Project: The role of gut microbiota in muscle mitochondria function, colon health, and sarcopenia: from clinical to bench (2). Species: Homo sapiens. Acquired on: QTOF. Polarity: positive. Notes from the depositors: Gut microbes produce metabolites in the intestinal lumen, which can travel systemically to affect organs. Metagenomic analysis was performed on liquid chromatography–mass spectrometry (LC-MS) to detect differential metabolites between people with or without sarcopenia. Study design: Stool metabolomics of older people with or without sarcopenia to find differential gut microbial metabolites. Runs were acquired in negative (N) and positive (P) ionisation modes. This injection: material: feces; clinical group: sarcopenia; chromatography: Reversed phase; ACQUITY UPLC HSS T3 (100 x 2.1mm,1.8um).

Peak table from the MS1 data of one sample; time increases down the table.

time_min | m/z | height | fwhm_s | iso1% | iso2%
3.95 | 323.146 | 2.6e2 | 3 | - | -
3.96 | 520.794 | 7.8e2 | 4 | 44 | -
3.96 | 447.296 | 6.4e2 | 5 | - | -
3.96 | 95.086 | 5.5e2 | 48 | - | -
3.96 | 230.071 | 4.5e2 | 3 | - | -
3.96 | 113.097 | 4.4e2 | 9 | - | -
3.96 | 108.045 | 3.1e2 | 2 | - | -
3.96 | 269.138 | 4.1e2 | 7 | - | -
3.97 | 415.051 | 6.6e2 | 6 | - | -
3.97 | 368.050 | 3.4e2 | 3 | - | -
3.99 | 745.416 | 1.5e3 | 2 | 29 | -
3.99 | 381.726 | 1.1e3 | 2 | 41 | -
3.99 | 384.204 | 5.0e2 | 2 | - | -
3.99 | 111.044 | 3.5e2 | 3 | - | -
3.99 | 130.159 | 3.5e2 | 20 | - | -
3.99 | 172.977 | 2.9e2 | 3 | - | -
4.00 | 379.249 | 1.0e3 | 2 | 42 | -
4.00 | 220.097 | 5.8e2 | 2 | - | -
4.00 | 279.158 | 5.6e2 | 31 | - | -
4.00 | 736.430 | 3.9e2 | 2 | - | -
4.01 | 330.264 | 1.4e3 | 4 | - | -
4.01 | 540.329 | 1.2e3 | 5 | 60 | -
4.01 | 307.163 | 5.2e2 | 2 | - | -
4.01 | 278.036 | 4.3e2 | 3 | - | -
4.01 | 542.808 | 1.2e3 | 4 | 40 | -
4.01 | 202.050 | 1.1e3 | 4 | - | -
4.01 | 196.033 | 4.4e2 | 2 | - | -
4.01 | 288.180 | 4.1e2 | 5 | - | -
4.01 | 338.967 | 2.7e2 | 4 | - | -
4.02 | 426.215 | 6.3e2 | 2 | - | -
4.02 | 337.163 | 5.1e2 | 16 | - | -
4.02 | 310.164 | 4.9e2 | 2 | - | -
4.02 | 355.184 | 4.2e2 | 6 | - | -
4.02 | 200.129 | 4.0e2 | 2 | - | -
4.02 | 100.077 | 3.7e2 | 4 | - | -
4.02 | 159.992 | 3.5e2 | 4 | - | -
4.02 | 258.169 | 3.0e2 | 3 | - | -
4.03 | 158.118 | 9.1e2 | 3 | - | -
4.03 | 273.167 | 8.9e2 | 5 | - | -
4.03 | 253.143 | 7.7e2 | 24 | - | -
